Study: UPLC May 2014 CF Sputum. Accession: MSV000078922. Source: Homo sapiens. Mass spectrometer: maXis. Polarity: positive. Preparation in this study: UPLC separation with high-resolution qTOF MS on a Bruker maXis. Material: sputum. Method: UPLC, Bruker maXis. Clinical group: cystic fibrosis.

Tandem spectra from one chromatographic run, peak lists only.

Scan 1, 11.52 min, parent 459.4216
123.0395/39
137.0595/28
163.0181/37
178.0595/31
179.0612/31
188.0528/28
191.1054/31
193.0814/40
195.1341/37
203.1022/31
218.9132/29
224.2646/36
226.9675/45
229.1084/34
230.9268/31
235.1032/38
237.1198/38
286.8791/31
331.1879/38
334.3388/30
348.7279/33
355.0127/30
363.2421/33
373.2696/30
374.3075/31
375.3161/36
382.1537/31
401.2231/31
401.2538/61
401.3051/34
404.2271/33
415.3564/31
444.3457/36
457.2111/33
457.3195/100
457.3934/54

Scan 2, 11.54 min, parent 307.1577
118.9693/20
158.9788/46
171.0607/58
172.0657/35
173.0224/57
173.1113/53
193.1061/34
193.9747/52
207.1029/47
230.1688/24
242.0253/38
246.1070/68
249.1117/100
249.1333/42
249.1766/29
250.1128/40
256.0628/32
305.1595/53

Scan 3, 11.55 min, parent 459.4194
53.0026/59
121.0604/81
165.0604/70
172.1081/66
183.9494/54
184.9895/87
193.0840/73
206.0427/59
207.0629/70
233.1589/63
237.1042/60
239.0882/60
243.1277/79
244.9386/56
245.0974/60
246.1912/69
248.1544/59
268.1238/56
275.1894/59
293.1125/61
328.1179/74
333.1688/100
343.2280/64
353.2799/61
357.1924/61
371.2513/64
372.3133/56
373.3384/70
391.2348/63
401.3045/93
403.2079/63
413.2757/56
415.2328/80
443.2018/81
444.3481/74
457.4337/57

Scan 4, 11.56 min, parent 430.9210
60.0713/11
113.0587/12
135.0025/13
157.1789/12
158.9635/100
159.9681/15
201.0163/11
211.1112/12
221.1133/10
226.9560/33
235.1609/13
247.1657/11
261.1052/11
265.1337/15
266.1026/14
287.1586/13
292.1670/12
295.1143/11
296.1947/11
311.2974/22
319.1754/13
337.1623/11
338.1927/12
343.2577/12
345.2368/11
357.1701/14
361.1569/11
373.3117/10
375.1812/12
408.6887/13
415.2347/12
415.2874/15
425.4095/11
429.2304/17
429.2842/21
429.3370/15

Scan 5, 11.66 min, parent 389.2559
94.9277/87
123.0418/78
123.1212/96
149.1254/91
151.8671/63
158.9665/83
162.0571/59
175.0657/59
191.0584/72
203.1019/56
214.9971/65
234.0826/100
237.1194/61
250.1598/94
252.9951/59
260.1580/93
265.0913/78
275.1431/91
296.3279/61
297.1328/57
297.1567/81
299.1687/72
303.2304/80
317.2101/65
319.1857/80
329.0584/87
329.2207/89
333.1577/65
335.1496/65
343.1541/85
347.1808/57
354.9859/80
364.8388/63
372.2977/63
387.1906/69
387.2357/94

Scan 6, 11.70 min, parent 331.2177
102.0865/80
171.0351/55
188.0200/100
194.0823/52
199.8789/100
209.0822/93
220.2744/38
240.3023/91
256.9036/59
258.1959/54
276.2097/87
288.9471/55
290.9345/77
328.3737/55
329.2166/84

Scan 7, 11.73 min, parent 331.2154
106.9506/91
132.9882/72
189.8207/46
191.0692/70
206.1337/58
212.0073/47
230.1050/42
236.0640/72
240.2710/84
252.8968/100
256.2374/77
263.1263/68
273.1740/46
275.1588/82
281.0883/95
308.1039/77
329.1958/58

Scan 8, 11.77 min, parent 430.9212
95.8638/9
119.9516/10
121.9086/15
122.0645/13
131.0100/10
158.9657/100
159.9656/11
160.0313/9
183.0555/10
193.0850/9
199.9491/10
219.0866/11
226.9514/29
235.0908/10
243.0471/11
254.2587/9
255.1218/11
256.1296/10
262.1664/11
271.1112/10
277.2085/11
299.1507/13
312.0820/13
319.1499/11
319.2285/12
331.1571/10
337.1658/9
344.1938/9
361.2814/12
372.7585/9
375.3543/12
414.3152/9
427.8941/12
429.2898/11
429.3340/10
429.3802/9

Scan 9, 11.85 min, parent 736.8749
158.9612/18
161.1042/19
171.0618/23
226.9501/100
235.0967/21
255.1280/17
294.9494/18
294.9773/21
349.2325/19
361.3038/18
362.9304/31
367.0030/18
368.1924/20
379.2123/23
381.2867/18
391.2753/18
408.1938/18
430.9104/33
431.2442/21
434.2596/19
437.1775/18
441.2279/18
443.3940/19
449.1908/20
540.5170/19
551.5098/19
585.2920/19
634.8510/17
643.5530/18
644.0268/18
733.5106/19
733.5552/23
733.6794/29
734.6438/22

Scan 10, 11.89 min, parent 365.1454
97.1217/26
121.0998/27
139.0428/26
148.0444/30
149.0599/34
154.0978/32
158.9661/100
162.0926/33
162.9925/33
166.0556/27
169.0980/24
171.0636/37
179.0609/29
193.0949/33
195.0617/24
195.0867/40
217.9255/26
219.8406/24
226.9572/33
229.1321/32
233.1118/32
235.0907/34
246.1474/35
250.0875/37
261.0985/22
263.1943/24
278.1759/47
303.1542/29
305.1222/30
305.1760/25
317.1605/32
329.1414/30
345.2200/29
363.1848/33
363.2103/32
363.2492/36

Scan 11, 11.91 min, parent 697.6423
113.1243/17
123.0415/35
158.9639/22
179.1090/18
193.0814/24
207.1060/18
216.9254/23
226.9527/98
230.9358/18
251.1234/16
283.3236/16
286.9195/15
311.2946/35
312.3025/16
339.1552/15
362.9298/32
369.1895/15
371.1558/16
376.3337/16
441.2035/16
464.9966/16
478.2835/16
481.2887/18
502.9230/17
517.8997/15
562.4775/15
585.8704/20
600.5753/16
637.5252/20
642.4901/19
694.3558/15
695.4698/20
695.5848/37
695.6172/53
695.9338/15
697.6466/100

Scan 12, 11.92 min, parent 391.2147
97.0630/10
105.9476/12
175.1080/9
177.0897/11
193.0924/10
205.1191/9
214.2051/11
221.1163/10
223.0958/13
223.8508/11
228.9128/10
235.0849/9
243.1496/12
243.9533/10
258.9059/11
261.1631/11
273.1352/13
275.0808/11
275.8431/16
289.1839/15
318.1710/12
331.1614/22
331.2447/9
333.1410/12
333.2743/14
343.1906/13
345.2610/10
348.0562/11
365.2534/10
375.2429/12
378.1953/12
387.6892/10
389.2056/10
389.2483/100
389.2989/21
391.2184/11

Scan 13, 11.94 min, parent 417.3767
123.1213/77
130.0854/60
146.9820/74
165.0860/56
171.0664/74
205.0849/65
205.1162/58
207.1074/82
208.1345/72
209.0752/93
221.0828/70
223.0958/74
263.0817/58
285.1203/68
289.1906/56
290.8125/98
291.1076/70
291.1483/58
291.2162/67
293.1396/84
293.1977/58
297.2736/65
303.0853/74
305.1172/67
327.1786/98
329.2860/63
333.1944/58
347.2071/56
351.1306/86
359.2115/65
360.2461/74
399.2571/58
401.3046/89
415.1577/65
415.2401/65
415.3643/100

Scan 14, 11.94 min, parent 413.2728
115.0313/72
123.0441/60
125.0194/51
147.1194/68
162.9317/75
165.0605/100
174.0728/62
179.0957/62
180.1136/72
189.0227/68
189.0876/79
195.0730/79
208.1316/62
212.0049/77
217.0841/51
243.9595/72
251.0887/85
281.1389/66
293.1399/62
296.1297/62
302.1272/57
303.0853/70
309.1874/68
311.1835/74
315.1456/89
321.0645/92
347.1034/77
347.2256/51
353.1586/70
355.1812/60
371.1597/64
397.2572/68
410.3787/64
411.2089/72
411.3661/58
413.2746/60

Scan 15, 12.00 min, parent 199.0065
119.9428/23
130.9667/17
131.9585/14
148.9782/100
150.9758/57
158.9760/30
158.9789/49
159.9705/25
160.9714/51
188.9863/25

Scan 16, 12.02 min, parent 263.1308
145.1026/90
150.9813/71
153.8608/85
177.1422/83
199.8869/79
222.9973/37
224.0408/56
224.8182/12
225.0031/73
227.0089/69
233.0978/98
237.0273/100
239.8428/44
248.1008/42
261.1433/71

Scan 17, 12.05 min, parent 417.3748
106.1339/45
106.9528/59
115.0547/46
140.0811/46
160.9807/51
185.0706/57
185.1301/52
194.0937/46
195.0840/55
211.0966/43
214.0158/59
233.1012/49
246.0882/47
251.1327/46
267.1251/54
291.2363/63
303.1212/54
319.1894/61
322.2161/48
327.1676/45
327.2432/47
329.1451/47
331.1901/53
345.2238/57
351.1304/77
351.2497/84
359.2511/78
369.2464/47
373.2999/76
398.2007/45
401.2698/57
401.3088/65
415.1817/46
415.2222/100
415.2717/70
415.3109/47

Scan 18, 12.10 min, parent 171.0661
130.9623/43
131.0715/39
132.0659/48
132.9609/41
148.9750/53
150.9742/33
151.1917/25
158.9717/100
159.1292/49
160.9756/26

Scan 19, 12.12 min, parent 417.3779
123.0432/73
123.0816/51
127.0081/52
140.9556/44
146.9827/59
149.0891/43
161.0866/47
164.0758/100
193.0895/51
197.0943/73
204.1295/48
220.0972/64
247.1624/49
249.1765/59
265.1302/57
271.1144/59
277.1430/59
282.1698/51
283.2698/51
291.2143/61
293.1363/56
303.1820/51
329.2245/59
333.2177/60
349.1659/65
355.1906/88
359.1869/53
373.2154/61
375.3273/60
398.2444/47
399.2092/75
401.1901/56
401.2800/69
414.3111/44
415.2059/45
415.3478/49

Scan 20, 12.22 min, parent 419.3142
158.9648/74
162.9695/49
165.0832/41
171.0583/48
177.0840/54
185.1543/41
216.9197/41
233.1131/46
236.2719/44
237.0825/38
237.1162/49
245.1002/42
250.8993/48
263.1716/45
273.0887/51
273.1150/44
277.1484/47
279.1848/40
288.2036/41
309.1624/43
322.1408/46
331.2148/39
333.1503/44
347.1658/43
359.1790/40
361.2219/42
361.2621/43
373.1882/43
373.3212/41
379.7119/39
391.1572/47
399.2485/46
399.8885/39
417.1803/44
417.2514/60
417.2893/100

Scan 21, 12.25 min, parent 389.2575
76.9975/64
103.9556/58
105.9599/68
123.0441/77
150.0253/61
153.0531/58
158.9588/53
161.0943/85
165.0937/79
175.1080/68
205.0820/59
209.0788/80
220.0973/62
234.9751/62
235.1306/67
237.0676/56
239.0925/86
243.0317/83
253.1440/79
255.0616/56
264.1277/61
277.1292/59
283.7185/91
289.1871/77
295.1997/67
296.3281/62
302.2252/59
305.2109/100
320.1544/77
329.1777/74
331.2322/62
341.1909/71
342.7494/56
361.1531/70
373.1964/67
386.2497/59

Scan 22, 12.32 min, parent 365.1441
90.9806/31
107.0536/38
121.0932/31
121.1085/25
130.1556/23
158.9639/100
162.0470/31
163.0839/29
171.0636/23
175.0579/28
179.1014/27
181.0861/32
192.0685/24
208.1085/27
221.0664/25
226.9547/27
226.9637/23
251.1263/26
261.1371/26
267.1186/30
276.1665/30
289.1261/22
291.1718/28
301.1807/27
303.1158/26
303.1646/23
303.2027/26
304.1452/28
307.2253/36
319.1893/32
319.2249/24
321.2138/26
321.9377/30
349.1955/29
363.1500/31
363.2635/26

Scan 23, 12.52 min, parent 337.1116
109.0937/18
121.1040/28
123.0450/36
125.0170/24
135.0018/53
148.0394/29
149.0597/20
149.1301/18
157.1013/27
165.1113/16
166.0938/35
171.0679/100
178.1068/36
181.9700/33
185.0677/24
197.1135/24
205.0930/29
245.0783/20
249.1479/22
254.7564/13
263.1134/33
278.1458/25
279.1182/25
291.1409/17
291.1783/10
293.1631/36
317.2027/33
319.1854/22
335.1734/35

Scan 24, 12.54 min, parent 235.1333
120.0780/35
153.8621/100
187.8973/36
188.9017/34
190.2185/38
210.8974/41
230.8571/5

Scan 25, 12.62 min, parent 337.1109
109.1166/45
121.0626/16
121.9591/43
123.9655/43
134.9991/100
136.9547/35
153.0481/38
161.0917/40
167.0616/13
171.0533/43
181.0915/34
189.9772/55
193.0757/40
209.0447/42
209.0734/48
215.0293/35
221.1253/45
231.1049/55
247.1311/41
249.1703/41
251.1642/27
260.1260/55
276.1699/44
277.1355/23
279.1219/31
279.1452/26
279.2150/21
280.0562/38
307.1557/31
308.7853/24
309.1418/45
309.2746/16
317.1642/52
318.2522/42
335.1424/52
335.2152/40

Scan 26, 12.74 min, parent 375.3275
109.9095/25
123.0419/66
126.9500/22
158.9638/52
159.1920/51
171.0649/71
189.0794/30
191.0669/57
205.0818/51
220.1033/43
220.1328/44
235.1336/70
237.0493/68
237.1503/45
241.0458/52
247.1563/30
248.9068/44
249.1145/73
250.1821/57
255.1220/43
265.9632/35
274.1482/53
289.1592/57
289.2582/44
301.0809/36
315.1033/42
315.1457/47
317.1679/48
319.1718/34
320.1922/44
329.0840/52
332.3203/36
359.2474/27
373.2200/100
373.2810/57
375.3314/21

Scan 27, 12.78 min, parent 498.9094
62.0101/7
63.9415/7
123.0342/7
128.8343/7
153.0555/8
158.9644/100
158.9988/9
160.2021/6
162.0547/9
163.9637/6
173.1165/6
179.1009/7
196.0628/7
205.0882/6
226.9511/54
227.9754/7
228.9591/7
268.1238/7
281.1154/8
293.2078/6
295.1176/8
297.0438/7
305.1796/7
326.1758/6
347.1587/6
349.2068/8
363.1054/8
383.9161/7
405.9275/7
412.4474/7
426.2914/7
439.2215/6
442.3775/7
496.3039/6
496.3461/8
497.2488/6

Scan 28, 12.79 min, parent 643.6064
158.9647/36
165.0119/23
193.0950/20
195.1367/22
199.0616/23
226.9518/33
226.9882/20
242.9262/20
251.1264/31
280.2626/19
311.2946/22
329.3364/20
350.0917/21
355.0798/23
356.3376/32
359.2585/32
362.2723/27
362.9202/19
371.1539/23
390.2418/19
393.0475/19
418.3723/23
430.9225/23
438.0555/23
450.3170/19
461.3545/20
473.4338/19
513.4742/22
516.8997/19
583.5127/27
640.5602/19
640.6187/38
641.3582/30
641.4703/24
641.5842/100
643.6005/82

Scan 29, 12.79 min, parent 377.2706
123.1213/32
165.0885/36
181.0835/28
183.0636/54
193.0824/44
194.0217/35
207.1058/28
216.1767/41
223.1016/39
231.0958/42
231.1442/33
236.1346/25
237.0736/30
239.8709/26
247.1030/30
251.0791/28
253.1439/33
257.1075/29
264.1082/25
281.0587/28
285.1604/28
291.1651/42
319.1717/29
319.1964/25
319.2223/33
321.0857/25
321.1248/30
321.1783/38
345.1869/31
359.1379/30
361.1491/51
361.2058/27
374.9922/26
375.1962/100
375.2452/55
375.3106/34

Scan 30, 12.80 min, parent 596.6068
97.0062/11
105.1122/10
115.0378/15
159.8475/12
171.0638/11
177.0915/11
193.0841/18
201.9025/12
211.0968/13
226.9514/33
252.9670/11
261.1053/11
270.9735/11
283.2666/18
284.3060/11
297.1297/10
310.7453/11
311.2948/48
311.3359/12
312.3262/100
313.3128/11
313.3387/20
317.1999/10
324.1395/10
331.1755/10
369.1780/11
381.1631/11
403.2162/12
408.9782/12
464.9966/12
491.9736/10
517.4835/11
533.3670/11
581.8969/12
594.3425/15
594.4976/18

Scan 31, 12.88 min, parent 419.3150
109.0990/43
137.1268/38
138.0878/33
139.0733/35
193.0838/59
195.1088/33
207.0999/34
208.1514/38
217.0851/34
235.1271/33
237.1041/33
242.1798/38
267.0632/38
271.7170/42
278.8661/42
279.1284/38
291.1072/38
291.1920/37
293.1327/34
298.1348/32
303.2303/45
307.1242/34
315.1985/38
317.2029/38
321.1673/41
331.3202/33
333.2000/42
363.2324/38
363.2636/41
375.2365/32
377.3058/38
401.2932/33
416.9376/33
417.3017/100
417.3670/55
419.3159/33

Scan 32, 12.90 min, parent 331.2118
115.0376/71
145.9518/8
147.0806/56
177.0444/68
177.1449/8
183.0580/55
212.0219/48
219.0982/47
231.1591/23
239.0922/48
240.2712/58
249.1073/34
249.8988/61
273.1230/100
275.1727/47
307.1660/10
309.1206/8
329.1990/44

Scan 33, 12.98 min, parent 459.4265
106.9631/87
123.0443/75
143.0241/80
151.1477/79
156.0093/87
171.0637/82
174.9370/79
207.1144/100
251.1296/70
253.1408/79
260.0523/82
265.1044/95
271.1833/75
306.1808/71
314.2954/79
320.1600/71
322.9698/77
329.1813/82
341.1720/73
347.1922/73
353.2463/73
361.2336/96
361.3268/75
363.1964/84
371.1441/86
373.2540/75
389.2331/89
397.2928/71
403.1322/84
403.2080/68
403.2599/70
403.3558/70
426.1807/70
441.2492/89
457.2871/86
457.3318/79

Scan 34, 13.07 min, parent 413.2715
123.0443/93
151.1283/39
171.0015/38
171.0654/42
189.0200/40
189.0495/48
205.0936/40
207.1290/43
210.0813/33
218.9692/46
221.1253/50
223.1286/39
237.1107/34
237.2240/43
239.1051/29
239.1635/36
255.1286/38
257.1398/50
263.1303/100
267.1581/46
269.1338/31
273.1058/54
277.1030/46
279.7938/52
319.2325/36
321.2608/36
331.1906/36
337.2028/36
348.1380/31
353.1683/51
357.1591/34
371.1752/38
391.1660/44
410.2985/33
411.2455/42
411.3585/37

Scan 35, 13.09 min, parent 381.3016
121.0628/48
123.0442/57
139.1158/63
148.1076/40
158.9714/34
171.0613/33
171.1081/36
179.0107/42
179.0639/33
207.0975/100
223.0870/48
227.0964/52
229.8102/42
237.1535/35
245.0696/53
249.0607/48
249.1831/38
251.1235/37
252.1265/47
253.0113/33
261.1761/37
267.1190/41
277.1691/51
278.1929/44
291.1552/80
293.1843/36
296.0991/34
309.1771/48
315.1176/41
320.2173/66
323.1809/40
349.2629/43
363.1967/45
379.2001/41
379.2486/36
379.2809/38

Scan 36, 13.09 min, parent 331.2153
107.0887/26
129.9880/40
150.0936/32
168.8786/4
171.0561/37
171.0821/40
199.0310/33
221.1046/29
234.0952/16
239.0927/32
245.1381/49
261.1440/38
275.1633/11
292.9460/23
316.1562/37
329.1751/26
331.2106/100

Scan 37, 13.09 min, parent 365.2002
90.9771/31
113.0059/25
121.0321/30
121.0584/17
122.1086/17
123.0376/18
148.1293/32
158.9622/100
159.0090/20
159.0391/29
159.9632/27
171.0847/20
181.0757/25
195.0947/20
219.0957/18
226.9525/33
227.9482/21
231.2593/17
235.1307/25
265.1371/34
273.1649/21
275.1593/31
298.2414/27
301.2570/15
305.1556/26
307.1579/22
307.2154/26
310.1674/23
321.1751/19
328.7164/25
345.1688/46
345.2021/16
363.1437/28
363.1844/19
363.2125/30
363.2839/19

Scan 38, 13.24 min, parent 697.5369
106.9466/12
124.0851/14
139.0124/12
146.9839/15
158.9646/34
193.0784/18
208.9498/13
213.9053/15
226.9510/72
227.9538/12
232.1337/13
236.9389/13
283.0723/12
288.9214/68
288.9682/12
312.3243/18
326.8799/13
356.9019/22
356.9594/14
362.9234/43
393.1538/15
424.8979/23
424.9135/26
429.2359/16
430.9147/18
439.3297/13
475.0228/12
486.8616/12
512.8390/18
514.4609/81
515.4578/27
557.3109/13
589.4753/12
638.4504/100
639.4623/51
639.5333/13

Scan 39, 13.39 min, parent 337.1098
115.0441/34
117.0425/32
122.8324/41
123.1124/31
126.9656/33
131.0001/52
138.8624/37
146.9770/41
151.0059/40
158.9361/31
159.1192/36
160.9832/32
164.9798/37
165.9480/38
172.0664/29
173.8419/40
178.9600/29
178.9891/30
182.9022/34
185.9345/51
186.0810/38
186.9798/32
190.9953/31
192.9707/44
194.9451/32
194.9673/39
195.9987/39
196.9268/44
198.9870/100
199.9987/53
215.9809/35
217.9168/43
223.9726/41
228.1130/42
249.1467/34
335.1606/31

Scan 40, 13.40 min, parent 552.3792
149.0818/37
161.1851/29
163.9841/44
177.1027/36
178.9705/30
222.1285/39
225.7527/44
275.1036/31
276.9437/38
277.8179/41
292.9014/29
384.9570/32
405.2467/33
411.2731/29
411.9064/34
414.8819/31
416.2236/42
418.8831/30
424.9254/29
432.4428/35
436.4339/37
436.9782/36
444.9113/50
452.4292/30
456.9065/35
459.2215/31
470.8975/34
497.3330/35
497.4749/32
505.8492/59
505.9101/41
506.3460/64
506.8569/100
507.0826/30
507.8395/51
509.9612/31
